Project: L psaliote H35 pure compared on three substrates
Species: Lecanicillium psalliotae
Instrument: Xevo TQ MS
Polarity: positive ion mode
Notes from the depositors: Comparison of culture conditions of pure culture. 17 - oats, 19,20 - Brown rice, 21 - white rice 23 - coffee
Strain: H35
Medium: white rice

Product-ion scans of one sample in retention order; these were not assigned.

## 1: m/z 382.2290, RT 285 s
365.1850 -> I=17
344.1875 -> I=21
343.1861 -> I=100
341.1683 -> I=17
337.1900 -> I=15
335.2297 -> I=14
335.1759 -> I=12
334.2356 -> I=32
294.1755 -> I=18
294.1618 -> I=18

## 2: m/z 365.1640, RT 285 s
351.1732 -> I=100
348.1798 -> I=29
347.1801 -> I=89
333.1627 -> I=34
329.1642 -> I=27
327.9641 -> I=18
326.9639 -> I=53
319.2251 -> I=19
317.2073 -> I=17
301.1724 -> I=36

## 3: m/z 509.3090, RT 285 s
509.3062 -> I=75
492.2972 -> I=37
491.2936 -> I=100
473.2812 -> I=14
469.1967 -> I=11
447.3304 -> I=6
447.3002 -> I=19
429.2982 -> I=7
355.2060 -> I=7
337.1941 -> I=29

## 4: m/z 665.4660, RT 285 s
631.4010 -> I=37
613.4014 -> I=100
611.3798 -> I=40
525.3206 -> I=47
509.3006 -> I=70
492.3089 -> I=37
491.2893 -> I=90
353.1865 -> I=56
337.1946 -> I=70
335.1830 -> I=35

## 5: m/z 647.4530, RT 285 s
613.4027 -> I=83
611.3846 -> I=47
609.3738 -> I=32
595.3922 -> I=42
491.2957 -> I=71
473.2821 -> I=29
455.2687 -> I=77
353.1856 -> I=59
337.1963 -> I=100
335.1760 -> I=30

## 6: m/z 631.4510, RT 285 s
614.4080 -> I=33
613.4050 -> I=62
596.3886 -> I=37
595.3912 -> I=100
591.3653 -> I=36
591.3417 -> I=21
577.3849 -> I=24
355.2133 -> I=30
338.1949 -> I=24
337.1908 -> I=96

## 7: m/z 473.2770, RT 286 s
459.2092 -> I=10
457.2630 -> I=10
456.3984 -> I=12
456.2809 -> I=33
455.2701 -> I=100
437.2559 -> I=18
435.1487 -> I=14
415.2116 -> I=15
351.1425 -> I=10
291.1637 -> I=13

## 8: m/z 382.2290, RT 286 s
366.1911 -> I=43
365.1951 -> I=79
358.2022 -> I=52
343.1840 -> I=56
341.1735 -> I=100
341.1368 -> I=65
340.1885 -> I=49
340.0995 -> I=100
337.1982 -> I=42
284.1563 -> I=57

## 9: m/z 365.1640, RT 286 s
351.1750 -> I=52
350.2290 -> I=18
349.2020 -> I=19
349.1582 -> I=18
348.1830 -> I=27
347.1790 -> I=100
319.1702 -> I=17
317.2093 -> I=78
301.1738 -> I=45
280.1482 -> I=49

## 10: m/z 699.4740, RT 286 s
564.3219 -> I=24
387.1635 -> I=63
371.1701 -> I=27
371.1468 -> I=22
370.2005 -> I=50
369.1964 -> I=100
352.1743 -> I=32
351.1682 -> I=27
326.1591 -> I=24
102.0928 -> I=37

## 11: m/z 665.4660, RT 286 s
613.4092 -> I=27
611.3826 -> I=29
547.3207 -> I=35
546.2964 -> I=22
529.3091 -> I=100
511.2987 -> I=29
507.2917 -> I=36
354.1945 -> I=22
353.1880 -> I=45
337.1989 -> I=73

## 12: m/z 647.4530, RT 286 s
633.3805 -> I=33
613.4015 -> I=100
611.3851 -> I=87
531.3204 -> I=38
529.3201 -> I=36
529.2973 -> I=52
511.2977 -> I=48
406.4214 -> I=38
353.1935 -> I=33
337.1997 -> I=37

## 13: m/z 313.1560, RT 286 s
297.1842 -> I=86
296.1219 -> I=45
295.1054 -> I=68
284.1304 -> I=49
271.1551 -> I=100
271.1361 -> I=73
271.1062 -> I=73
253.0997 -> I=67
231.0271 -> I=46
143.0866 -> I=62

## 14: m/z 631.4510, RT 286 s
616.4113 -> I=16
616.2581 -> I=17
615.3992 -> I=23
614.4185 -> I=42
613.4026 -> I=100
596.3978 -> I=18
595.3840 -> I=55
531.3731 -> I=26
338.2036 -> I=24
337.1981 -> I=25

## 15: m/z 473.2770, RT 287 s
458.2742 -> I=29
457.2874 -> I=17
457.2468 -> I=31
456.2751 -> I=22
455.3080 -> I=15
455.2686 -> I=100
433.2113 -> I=24
425.2618 -> I=16
317.1321 -> I=18
258.0778 -> I=21

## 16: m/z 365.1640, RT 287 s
351.1777 -> I=100
350.2297 -> I=25
349.1857 -> I=27
348.1745 -> I=23
347.1804 -> I=82
333.1711 -> I=20
333.1579 -> I=28
325.0686 -> I=25
319.1849 -> I=21
301.1730 -> I=83

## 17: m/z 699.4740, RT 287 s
476.3059 -> I=8
389.1544 -> I=8
387.1645 -> I=20
373.1855 -> I=8
370.1987 -> I=17
369.1935 -> I=100
369.1555 -> I=17
352.1865 -> I=10
351.1799 -> I=15
333.1603 -> I=6

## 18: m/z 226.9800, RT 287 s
199.1127 -> I=49
198.0964 -> I=61
186.0181 -> I=45
185.1420 -> I=51
185.1326 -> I=70
185.0950 -> I=100
185.0789 -> I=53
159.1184 -> I=67
143.0882 -> I=48
95.0830 -> I=44

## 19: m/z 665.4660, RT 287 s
629.3990 -> I=43
549.3331 -> I=32
531.3251 -> I=45
529.3054 -> I=54
513.3197 -> I=27
509.3069 -> I=60
495.2957 -> I=31
491.2911 -> I=65
353.1780 -> I=41
337.1937 -> I=100

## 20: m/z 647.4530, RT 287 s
613.4046 -> I=53
611.3795 -> I=37
595.3799 -> I=35
531.3217 -> I=62
529.3057 -> I=39
513.3135 -> I=74
495.3033 -> I=66
491.2862 -> I=27
353.1896 -> I=43
337.1938 -> I=100

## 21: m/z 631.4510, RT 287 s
614.4025 -> I=36
614.3768 -> I=14
613.4044 -> I=100
595.3864 -> I=32
577.3713 -> I=12
570.3107 -> I=10
513.3234 -> I=10
495.3058 -> I=10
338.2017 -> I=22
337.1941 -> I=64

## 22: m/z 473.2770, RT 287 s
473.2796 -> I=100
457.2888 -> I=20
457.2409 -> I=17
456.2789 -> I=26
455.2688 -> I=67
435.2669 -> I=22
432.2448 -> I=37
431.2379 -> I=23
431.1520 -> I=14
413.1644 -> I=13

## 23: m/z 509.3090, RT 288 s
495.2990 -> I=22
493.2910 -> I=28
492.2935 -> I=21
491.2934 -> I=67
491.2105 -> I=32
473.2838 -> I=20
466.2209 -> I=27
448.2033 -> I=31
338.1960 -> I=30
337.1960 -> I=100

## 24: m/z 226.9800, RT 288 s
213.1255 -> I=53
211.0779 -> I=100
187.9985 -> I=93
185.1064 -> I=45
185.0902 -> I=90
185.0740 -> I=56
171.1171 -> I=49
163.1519 -> I=51
158.1042 -> I=47
146.9818 -> I=75

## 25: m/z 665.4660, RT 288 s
631.4037 -> I=26
614.4074 -> I=23
613.4021 -> I=84
549.3359 -> I=51
532.3251 -> I=29
531.3256 -> I=81
513.3134 -> I=24
491.2957 -> I=30
353.2163 -> I=33
337.1916 -> I=100

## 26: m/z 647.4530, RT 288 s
631.4044 -> I=25
614.4050 -> I=29
613.4019 -> I=100
595.3932 -> I=19
532.3278 -> I=12
531.3248 -> I=32
513.3129 -> I=30
496.3063 -> I=14
495.3019 -> I=27
337.1947 -> I=54

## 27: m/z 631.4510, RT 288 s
615.4046 -> I=14
614.4073 -> I=42
614.3733 -> I=8
613.4018 -> I=100
596.3904 -> I=7
595.3954 -> I=23
590.3427 -> I=8
588.3298 -> I=8
570.3187 -> I=10
337.1935 -> I=56

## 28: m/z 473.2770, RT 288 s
473.2795 -> I=100
457.2854 -> I=26
456.2764 -> I=31
455.2695 -> I=93
453.2541 -> I=12
432.2437 -> I=15
431.2402 -> I=28
391.9694 -> I=10
302.1997 -> I=11
290.1474 -> I=10

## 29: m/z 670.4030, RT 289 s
590.3383 -> I=23
588.3236 -> I=36
534.2432 -> I=25
513.2220 -> I=35
512.2230 -> I=100
506.2485 -> I=26
490.2514 -> I=42
466.2175 -> I=54
450.2228 -> I=45
448.2050 -> I=29

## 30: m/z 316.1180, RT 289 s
299.1984 -> I=8
298.1466 -> I=3
281.1903 -> I=2
271.1513 -> I=21
270.1493 -> I=100
253.1401 -> I=2
252.1378 -> I=11
235.0968 -> I=2
219.0937 -> I=2
188.0683 -> I=3

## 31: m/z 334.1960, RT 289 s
319.1808 -> I=32
317.2299 -> I=14
317.1697 -> I=14
316.2251 -> I=100
301.1737 -> I=41
296.1037 -> I=12
295.1133 -> I=49
253.0522 -> I=40
251.0969 -> I=45
203.1399 -> I=14

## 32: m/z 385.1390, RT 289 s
359.1268 -> I=21
358.1232 -> I=100
348.1571 -> I=22
348.1405 -> I=14
347.1808 -> I=16
347.1387 -> I=36
346.1149 -> I=13
345.1213 -> I=12
343.1870 -> I=25
296.1202 -> I=14

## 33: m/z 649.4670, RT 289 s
631.4172 -> I=61
614.4064 -> I=45
613.4033 -> I=100
595.3937 -> I=31
531.3253 -> I=23
513.3134 -> I=33
491.2928 -> I=71
473.2896 -> I=26
455.2735 -> I=49
337.1932 -> I=55

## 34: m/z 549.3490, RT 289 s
532.3298 -> I=59
531.3459 -> I=40
531.3205 -> I=74
510.2599 -> I=27
509.2486 -> I=100
509.0877 -> I=32
508.0851 -> I=31
491.2410 -> I=32
337.1954 -> I=73
239.0352 -> I=36

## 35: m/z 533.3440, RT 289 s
517.3062 -> I=89
517.2720 -> I=59
515.1984 -> I=77
491.2893 -> I=63
491.1248 -> I=75
455.2695 -> I=93
373.1411 -> I=80
313.0401 -> I=53
238.0883 -> I=81
116.1090 -> I=100

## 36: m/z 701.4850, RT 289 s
391.1658 -> I=10
389.1633 -> I=41
389.1452 -> I=24
388.1658 -> I=16
387.1590 -> I=18
373.1948 -> I=18
371.1922 -> I=12
370.1986 -> I=52
369.1900 -> I=100
351.1593 -> I=16

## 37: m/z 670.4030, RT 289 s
653.3839 -> I=38
631.3638 -> I=46
512.2254 -> I=84
450.2231 -> I=48
448.2109 -> I=48
367.1533 -> I=39
363.1148 -> I=52
342.0783 -> I=100
337.1947 -> I=54
255.1601 -> I=43

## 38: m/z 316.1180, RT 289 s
301.2105 -> I=10
299.2025 -> I=18
298.2746 -> I=10
298.1625 -> I=17
297.1865 -> I=17
280.2667 -> I=11
275.0685 -> I=15
271.1492 -> I=14
270.1485 -> I=100
252.1369 -> I=14

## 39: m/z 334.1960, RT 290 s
334.1966 -> I=43
319.1855 -> I=56
316.2241 -> I=32
301.1732 -> I=100
295.1082 -> I=61
293.0970 -> I=24
290.0921 -> I=24
253.0535 -> I=47
251.0907 -> I=46
221.1024 -> I=25

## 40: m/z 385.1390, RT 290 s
385.1420 -> I=100
366.2146 -> I=40
358.1214 -> I=57
348.1448 -> I=82
347.1326 -> I=92
346.1273 -> I=57
345.1332 -> I=46
345.1083 -> I=39
344.1790 -> I=44
343.1463 -> I=45

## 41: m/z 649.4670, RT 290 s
633.3745 -> I=38
613.4061 -> I=43
595.3927 -> I=37
513.3099 -> I=33
493.2935 -> I=34
491.2968 -> I=100
473.2816 -> I=39
455.2679 -> I=33
337.1986 -> I=70
330.1310 -> I=32

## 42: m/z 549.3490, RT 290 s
549.3561 -> I=100
534.3042 -> I=27
531.3281 -> I=73
530.3477 -> I=21
511.3059 -> I=22
510.2513 -> I=27
509.2542 -> I=55
508.2756 -> I=23
410.2076 -> I=26
119.0844 -> I=21

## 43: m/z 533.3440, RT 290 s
533.3499 -> I=100
516.3109 -> I=51
515.2764 -> I=36
515.2032 -> I=31
514.3167 -> I=95
497.3026 -> I=39
496.3023 -> I=48
493.1439 -> I=31
337.1986 -> I=31
178.0721 -> I=45

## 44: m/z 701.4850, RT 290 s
685.3521 -> I=26
390.1548 -> I=46
389.1707 -> I=73
387.1632 -> I=60
371.1917 -> I=27
371.1468 -> I=54
370.1978 -> I=100
369.1926 -> I=90
251.0959 -> I=27
243.0657 -> I=27

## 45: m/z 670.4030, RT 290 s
655.3940 -> I=29
652.3971 -> I=27
646.2624 -> I=38
631.3566 -> I=100
629.2786 -> I=28
573.4529 -> I=35
369.1916 -> I=26
353.1715 -> I=34
352.1602 -> I=37
342.0815 -> I=56

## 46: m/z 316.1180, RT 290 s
301.1844 -> I=22
299.2788 -> I=22
299.1970 -> I=21
298.2733 -> I=99
281.2637 -> I=20
280.2629 -> I=100
275.0759 -> I=20
270.1534 -> I=20
259.1187 -> I=15
246.1775 -> I=16

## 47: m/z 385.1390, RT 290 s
348.1543 -> I=58
348.1324 -> I=33
347.1443 -> I=100
347.1260 -> I=48
345.2031 -> I=43
345.1447 -> I=29
345.1125 -> I=23
344.1494 -> I=49
344.1263 -> I=22
227.0334 -> I=22

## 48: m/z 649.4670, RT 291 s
631.3611 -> I=27
615.4032 -> I=22
613.3999 -> I=44
595.3915 -> I=27
531.3309 -> I=54
513.3120 -> I=100
495.3029 -> I=69
337.1942 -> I=70
335.1731 -> I=21
319.1840 -> I=24

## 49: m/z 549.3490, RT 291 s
532.3120 -> I=72
531.3253 -> I=85
531.3007 -> I=47
530.3680 -> I=75
530.3315 -> I=100
466.2986 -> I=40
349.1408 -> I=42
338.2009 -> I=41
337.1952 -> I=78
321.2022 -> I=52

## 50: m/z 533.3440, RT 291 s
533.3498 -> I=100
517.3392 -> I=12
516.3254 -> I=17
516.3007 -> I=13
515.3418 -> I=30
515.3101 -> I=21
515.1769 -> I=11
514.3072 -> I=16
497.3105 -> I=17
495.3011 -> I=12

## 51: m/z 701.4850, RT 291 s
684.3262 -> I=38
683.3546 -> I=100
463.1170 -> I=47
389.1573 -> I=72
387.1667 -> I=53
371.1683 -> I=42
370.1940 -> I=51
369.1923 -> I=91
362.1221 -> I=38
283.0737 -> I=46

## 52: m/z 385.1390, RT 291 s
367.1708 -> I=57
348.1306 -> I=57
347.1477 -> I=100
347.1235 -> I=78
346.1245 -> I=58
345.1382 -> I=67
345.1117 -> I=84
343.1918 -> I=42
341.1859 -> I=43
134.0113 -> I=40

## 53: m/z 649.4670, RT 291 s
633.3733 -> I=29
631.3662 -> I=34
613.3925 -> I=100
612.3949 -> I=43
611.3809 -> I=31
595.3808 -> I=47
513.3122 -> I=43
495.3027 -> I=67
337.1917 -> I=31
255.1057 -> I=32

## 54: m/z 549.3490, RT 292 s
549.3412 -> I=100
532.3074 -> I=16
531.3088 -> I=44
531.2090 -> I=23
530.3013 -> I=18
514.3116 -> I=19
513.3114 -> I=13
509.2513 -> I=38
349.1517 -> I=15
245.2293 -> I=13

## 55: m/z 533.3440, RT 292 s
533.3465 -> I=100
518.3142 -> I=19
517.2997 -> I=26
515.2994 -> I=34
515.1923 -> I=12
495.1834 -> I=15
365.1373 -> I=64
357.2828 -> I=17
347.1342 -> I=37
184.0755 -> I=20

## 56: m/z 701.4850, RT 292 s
685.3461 -> I=44
683.3971 -> I=56
659.3781 -> I=66
426.2373 -> I=48
391.1670 -> I=100
390.1683 -> I=47
389.1648 -> I=57
371.1473 -> I=54
369.1986 -> I=45
346.1219 -> I=53

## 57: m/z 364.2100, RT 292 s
347.1741 -> I=23
345.1651 -> I=48
327.1560 -> I=100
326.1016 -> I=15
323.1599 -> I=18
317.1661 -> I=28
307.1652 -> I=14
301.1737 -> I=38
264.1560 -> I=56
194.1144 -> I=55

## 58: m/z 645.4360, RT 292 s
628.3881 -> I=12
627.3796 -> I=31
611.3852 -> I=25
610.3739 -> I=41
609.3713 -> I=100
593.3745 -> I=7
592.3627 -> I=11
591.3600 -> I=23
573.3480 -> I=9
335.1794 -> I=22

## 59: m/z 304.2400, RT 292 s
304.2394 -> I=14
288.1944 -> I=25
267.0888 -> I=18
267.0734 -> I=47
265.0953 -> I=17
259.1713 -> I=14
257.1093 -> I=16
256.2619 -> I=100
245.1079 -> I=60
158.0594 -> I=18

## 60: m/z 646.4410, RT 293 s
629.3950 -> I=20
628.3898 -> I=26
627.3821 -> I=23
612.3882 -> I=20
611.3821 -> I=69
610.3740 -> I=87
609.3718 -> I=100
592.3656 -> I=16
591.3571 -> I=25
335.1774 -> I=46
